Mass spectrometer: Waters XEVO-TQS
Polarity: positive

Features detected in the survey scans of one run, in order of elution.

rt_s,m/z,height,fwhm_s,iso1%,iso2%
43,832.434,2.5e7,8,-,-
77,487.749,2.2e7,6,-,-
78,240.458,2.5e7,6,-,-
78,326.433,2.2e7,5,-,-
91,359.594,2.4e7,6,-,-
91,334.820,2.2e7,5,-,-
93,388.592,2.3e7,5,-,-
93,387.888,2.3e7,5,-,-
94,346.342,2.3e7,6,-,-
94,268.306,2.1e7,5,-,-
97,148.652,2.4e7,8,-,-
97,409.461,2.3e7,9,-,-
98,453.886,2.1e7,7,-,-
99,453.630,2.3e7,9,-,-
121,535.821,2.4e7,11,-,-
